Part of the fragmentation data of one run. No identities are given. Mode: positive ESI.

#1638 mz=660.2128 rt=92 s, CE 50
632.1670	217
616.1755	999
557.1608	665
498.1473	660
497.1407	421
483.1226	166
459.1331	130

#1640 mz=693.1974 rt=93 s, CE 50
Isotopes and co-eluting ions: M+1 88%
656.2130	34
616.3016	38
616.1746	626
615.1831	999
614.1835	84
557.1640	342
556.1692	616
555.1672	93
498.1494	336
497.1535	683
496.1495	449
495.1408	74
483.1266	99
482.1305	130
481.1252	40
468.1110	35
446.0533	29
129.9738	31

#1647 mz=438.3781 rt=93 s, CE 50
160.7427	618
139.7558	603
131.2850	737
89.0602	999

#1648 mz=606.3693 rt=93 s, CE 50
264.1218	819
251.2869	741
150.9221	824
89.0599	999
85.8984	818

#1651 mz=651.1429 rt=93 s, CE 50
651.1387	375
615.1727	999
535.9174	329
498.1474	664
497.1396	420
483.1294	553
482.1162	651
230.9476	313
172.8225	313

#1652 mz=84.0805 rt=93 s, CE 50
84.0809	305
42.0338	999

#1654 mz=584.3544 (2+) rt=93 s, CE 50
1141.7003	815
680.8628	836
443.3023	890
420.4880	792
380.3392	748
306.2303	911
305.3997	794
217.5716	801
136.9592	799
133.0864	999

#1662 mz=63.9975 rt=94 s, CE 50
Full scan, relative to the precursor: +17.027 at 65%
63.9977	999
46.9950	584

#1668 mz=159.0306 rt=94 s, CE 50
90.6969	903
75.9062	883
72.6425	893
71.5271	999
55.4289	896
53.0394	931
44.4002	978

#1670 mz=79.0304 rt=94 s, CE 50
63.9976	999
62.9899	48
62.0183	141
61.0105	526
46.9949	32
42.0337	177

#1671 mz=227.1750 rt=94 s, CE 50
227.1759	999
216.7993	787
94.8655	784

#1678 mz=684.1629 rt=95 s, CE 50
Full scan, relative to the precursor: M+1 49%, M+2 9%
656.1665	163
638.1599	152
612.1805	157
594.1678	551
593.1614	50
579.1471	155
550.1792	132
521.1388	999
521.0416	34
500.1674	65
498.1469	247
497.1476	59
377.1841	55
351.8944	50
262.8506	51
95.0518	48

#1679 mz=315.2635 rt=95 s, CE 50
212.2010	999
110.5130	265
94.6161	265
71.1740	238
68.8248	265
55.5260	259
53.6999	264

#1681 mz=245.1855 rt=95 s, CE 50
157.7425	999
91.7322	882
77.4816	895

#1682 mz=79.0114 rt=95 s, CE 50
63.9977	999
62.9898	35
62.0184	131
61.0106	507
42.0338	143

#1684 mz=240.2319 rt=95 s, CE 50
240.2326	999
127.9401	457
50.8876	468

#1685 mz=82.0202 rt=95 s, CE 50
82.0202	999
65.9933	157
63.0798	85
50.0231	85

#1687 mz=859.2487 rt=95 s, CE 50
617.1790	782
616.1757	999
558.1667	654
557.1559	543
498.1496	732
497.1416	379
465.7495	255
424.6723	238
296.3305	237

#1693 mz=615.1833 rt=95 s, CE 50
615.1830	999
557.1628	237
557.0623	21
556.1706	771
555.1663	60
542.1518	17
498.1497	220
497.1556	773
496.1501	549
495.1426	104
494.1359	16
483.1317	45
482.1337	146
481.1252	99
480.1181	40
468.1129	33
467.1109	46
466.1021	25

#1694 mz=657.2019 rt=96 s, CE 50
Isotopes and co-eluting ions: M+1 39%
498.1508	999
218.1959	641

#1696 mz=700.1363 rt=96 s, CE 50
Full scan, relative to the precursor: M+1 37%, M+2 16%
610.1420	999
575.4871	468
499.1492	384
358.2390	334
306.0228	355
79.9739	351

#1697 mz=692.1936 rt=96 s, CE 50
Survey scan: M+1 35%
614.1810	999
555.1664	670
496.1530	614
495.1462	390
481.1317	140
435.4350	56
130.1405	52
104.9777	50

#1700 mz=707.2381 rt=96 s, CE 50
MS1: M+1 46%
617.1771	999
566.0658	668
499.1471	753
488.4044	757

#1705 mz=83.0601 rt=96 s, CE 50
83.0602	181
42.0338	999

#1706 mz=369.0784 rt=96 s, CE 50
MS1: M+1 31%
313.1299	834
285.3161	999
261.0193	839
251.2012	928
134.0252	917
92.8581	837

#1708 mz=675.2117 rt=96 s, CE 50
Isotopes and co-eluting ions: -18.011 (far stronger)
627.2657	690
617.1816	837
558.1634	728
503.5549	559
499.1506	683
498.1486	999
406.2243	572
273.0793	639
138.8716	557
112.9608	588
72.9131	667

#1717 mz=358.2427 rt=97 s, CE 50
250.5577	890
176.4164	847
146.5955	927
89.8445	857
75.1351	846
66.4956	999
59.6854	893

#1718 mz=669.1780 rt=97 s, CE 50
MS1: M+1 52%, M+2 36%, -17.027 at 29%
616.1740	999
557.1635	920
498.1494	511
96.0659	268

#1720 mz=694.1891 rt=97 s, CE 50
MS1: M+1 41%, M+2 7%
619.1889	611
617.1794	999
616.1781	592
560.1735	430
558.1691	546
557.1599	496
523.9294	213
500.1530	215
499.1502	464
498.1483	475
484.1276	262
483.1244	278
176.1172	276
160.8459	198

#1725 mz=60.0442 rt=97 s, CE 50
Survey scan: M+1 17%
53.5648	152
44.0212	999
44.0130	225
43.0180	189

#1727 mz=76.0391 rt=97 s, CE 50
76.0393	999
40.8298	328

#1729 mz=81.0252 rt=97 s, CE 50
65.9935	999
64.9856	48
64.0142	106
63.0064	454
61.0107	20
54.0337	21
48.9907	23
42.0338	147

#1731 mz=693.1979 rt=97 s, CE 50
616.1771	321
615.1885	999
557.1629	343
556.1708	436
531.2312	169
498.1522	508
497.1517	545
496.1536	423
482.1323	245
239.0452	165

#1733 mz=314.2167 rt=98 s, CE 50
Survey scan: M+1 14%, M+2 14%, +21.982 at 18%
251.9889	735
119.5784	691
79.5643	555
71.0702	737
59.0493	999
51.3126	650

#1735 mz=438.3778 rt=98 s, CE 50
197.9304	558
102.0146	553
89.0601	999
72.0393	534

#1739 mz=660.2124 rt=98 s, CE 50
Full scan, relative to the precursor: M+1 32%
636.5699	201
617.1847	498
616.1787	644
558.1609	255
557.1644	619
544.1548	615
543.1497	233
542.1392	213
499.1476	217
498.1476	999
497.1418	353
485.1437	770
483.1212	333
329.8806	165
312.8233	195
272.7049	149
237.8656	163
111.0019	181

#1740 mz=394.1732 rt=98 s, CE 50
201.7782	999
72.7796	624
57.7470	644
56.9334	624
51.6419	612

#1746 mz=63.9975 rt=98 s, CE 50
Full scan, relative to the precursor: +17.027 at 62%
55.1725	999
44.8744	833
41.9284	952

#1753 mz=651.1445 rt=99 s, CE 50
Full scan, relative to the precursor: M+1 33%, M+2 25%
651.1422	247
616.1752	239
615.1698	999
592.1329	208
557.1642	354
542.1403	320
498.1532	452
497.1360	561
483.1274	536
482.1197	231
468.1057	138
449.7176	126
433.3001	134

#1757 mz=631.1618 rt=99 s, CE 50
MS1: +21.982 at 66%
573.1576	999
471.1266	998
470.1149	755
327.1162	607
196.1162	615
134.1004	664

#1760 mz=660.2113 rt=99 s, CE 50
616.1756	999
557.1591	593
498.1551	458
497.1414	336
382.1265	173
195.1581	194
99.0860	157

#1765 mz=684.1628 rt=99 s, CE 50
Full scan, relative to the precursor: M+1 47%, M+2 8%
656.1711	202
638.1592	158
612.1833	149
594.1692	606
593.1636	63
579.1469	123
562.1703	87
550.1826	76
535.1612	91
521.1396	999
498.1516	165
463.7975	52
282.1772	58

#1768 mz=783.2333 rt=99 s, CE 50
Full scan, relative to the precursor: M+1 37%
616.1751	999
557.1635	934
498.1498	689
497.1414	412
483.1300	132
482.1210	62
171.9662	39

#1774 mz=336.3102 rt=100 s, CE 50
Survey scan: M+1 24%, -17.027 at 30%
322.2772	995
174.8507	999
136.7825	912
88.6286	833
66.9984	993
54.2094	955

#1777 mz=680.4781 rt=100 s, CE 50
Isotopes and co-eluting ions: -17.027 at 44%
448.8465	999
113.0397	986
104.7762	885

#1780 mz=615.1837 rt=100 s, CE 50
615.1837	999
557.1624	194
556.2817	23
556.1702	753
555.1677	58
498.1506	185
497.2492	27
497.1550	709
496.1497	499
495.1461	70
483.1298	51
482.1314	146
481.1261	115
480.1175	31
468.1152	22
467.3787	15
467.1096	49
466.1026	31

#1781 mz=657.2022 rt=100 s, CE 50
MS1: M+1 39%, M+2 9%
557.1570	999
522.0216	634
497.1349	668
132.1472	737
80.0330	662

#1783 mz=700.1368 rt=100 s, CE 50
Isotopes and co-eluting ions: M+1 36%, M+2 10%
537.1226	999
373.9622	895
306.8942	801
188.9782	844

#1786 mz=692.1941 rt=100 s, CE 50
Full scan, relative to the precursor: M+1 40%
614.1814	999
555.1725	689
496.1541	614
495.1521	395
322.8766	186
107.1300	158
77.9106	159

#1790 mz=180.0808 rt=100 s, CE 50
180.0825	719
87.0266	999
73.0779	529
65.3751	452
57.7218	463
54.2131	548

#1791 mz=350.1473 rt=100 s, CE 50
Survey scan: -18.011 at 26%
143.6943	871
140.2150	839
120.2962	880
94.3830	800
66.5258	807
61.3766	819
59.0492	999
55.1341	958

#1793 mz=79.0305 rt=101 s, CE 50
63.9977	999
62.9899	49
62.0184	137
61.0106	518
46.9949	30
42.0337	177

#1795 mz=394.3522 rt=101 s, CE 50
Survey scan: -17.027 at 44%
323.2520	999
86.9298	976
63.1467	947
52.5810	876

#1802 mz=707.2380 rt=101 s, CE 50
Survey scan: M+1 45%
688.1678	607
587.4128	615
558.1598	999
498.1465	843
188.8206	571

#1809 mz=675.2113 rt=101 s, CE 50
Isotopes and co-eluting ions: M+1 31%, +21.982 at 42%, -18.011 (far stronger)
617.1772	999
498.1475	742
426.5034	640
157.4765	545
87.4426	622

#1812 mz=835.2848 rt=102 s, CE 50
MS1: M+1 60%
784.9526	46
708.1816	40
616.1763	999
557.1619	751
552.9024	35
498.1502	611
497.1411	384
496.1392	43
483.1247	124
482.1208	46
468.0975	47

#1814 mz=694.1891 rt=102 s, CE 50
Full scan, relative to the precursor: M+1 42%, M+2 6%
616.1757	999
557.2758	21
557.1628	630
498.1493	529
498.0562	23
497.1411	318
483.1252	93
482.1156	52
468.1053	43

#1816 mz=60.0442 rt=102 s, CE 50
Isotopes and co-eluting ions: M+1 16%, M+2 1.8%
60.0443	999
43.0178	352
42.0338	15

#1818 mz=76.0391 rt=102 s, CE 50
76.0394	999
73.4617	318
47.1272	316
44.7301	296
43.0900	336

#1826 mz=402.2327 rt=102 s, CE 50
89.0598	835
77.5511	739
58.2481	999

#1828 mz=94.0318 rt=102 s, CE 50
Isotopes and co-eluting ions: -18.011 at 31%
94.0321	999
64.0683	96
55.9019	113

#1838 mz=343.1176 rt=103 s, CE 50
110.9781	999
110.9670	912
73.0792	959
61.9613	867
60.0055	818

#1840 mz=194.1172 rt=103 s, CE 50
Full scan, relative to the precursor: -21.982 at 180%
194.1178	651
135.0449	999
107.0493	285
81.9365	225
58.0652	461

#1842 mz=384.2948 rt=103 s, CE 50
369.3463	999
123.7355	902
93.9128	958
66.6029	864

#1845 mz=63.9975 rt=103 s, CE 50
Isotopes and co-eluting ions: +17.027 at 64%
61.2538	946
55.8458	938
40.8536	999

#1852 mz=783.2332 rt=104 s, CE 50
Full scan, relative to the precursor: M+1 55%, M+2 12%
657.1998	23
616.1757	999
557.2764	24
557.1627	816
498.1498	623
498.0567	27
497.1424	345
497.0557	25
496.1336	28
483.1270	131
482.1203	44

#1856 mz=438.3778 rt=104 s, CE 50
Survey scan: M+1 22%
302.3657	710
248.4186	793
192.4499	804
95.2061	831
89.0596	999
75.7565	732
74.5799	735
71.3570	857
68.1405	727
55.4990	719
55.4955	823

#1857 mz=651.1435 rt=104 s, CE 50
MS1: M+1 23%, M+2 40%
651.1436	414
615.1658	999
592.1332	186
557.1664	617
542.1424	267
541.1293	200
498.1482	497
497.1425	538
496.1367	225
483.1293	461
482.1207	450
468.1008	168

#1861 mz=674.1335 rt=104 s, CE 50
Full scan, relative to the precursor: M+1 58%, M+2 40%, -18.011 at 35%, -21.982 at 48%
616.1804	999
557.1631	938
521.1443	538
513.8537	362
498.1512	937
497.1432	571
239.1832	341
156.0955	337

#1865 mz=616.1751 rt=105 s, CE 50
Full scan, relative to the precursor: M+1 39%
616.1754	999
557.1625	817
498.1494	723
497.1415	428
496.1334	34
484.1326	18
483.1259	135
482.1186	73
481.1116	21
469.1111	17
468.1026	44

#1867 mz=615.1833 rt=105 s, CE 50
615.1831	999
557.1618	162
556.2827	22
556.1704	625
555.1655	28
498.1500	208
497.1553	658
496.1499	462
495.1411	89
483.1289	40
482.1342	119
481.1248	113
480.1194	33
468.1129	27
467.1063	54
466.1028	29

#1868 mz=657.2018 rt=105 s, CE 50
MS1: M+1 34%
564.8342	979
374.4539	796
363.8704	999
99.0139	809

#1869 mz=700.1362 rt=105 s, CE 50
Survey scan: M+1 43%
667.9885	943
610.1499	999
557.1653	946
357.4372	940
275.9038	899
79.0724	818

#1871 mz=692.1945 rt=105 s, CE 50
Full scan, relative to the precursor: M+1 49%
614.1844	999
557.1669	424
555.1672	755
496.1591	638
133.1636	327
77.0771	305

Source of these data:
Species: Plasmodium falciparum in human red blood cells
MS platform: Thermo Orbitrap Exploris 240
Strain: PfD7-GFP
Treatment: vehicle (DMSO)
Time: 8 h
Material: red blood cells
Health: infected
Sample: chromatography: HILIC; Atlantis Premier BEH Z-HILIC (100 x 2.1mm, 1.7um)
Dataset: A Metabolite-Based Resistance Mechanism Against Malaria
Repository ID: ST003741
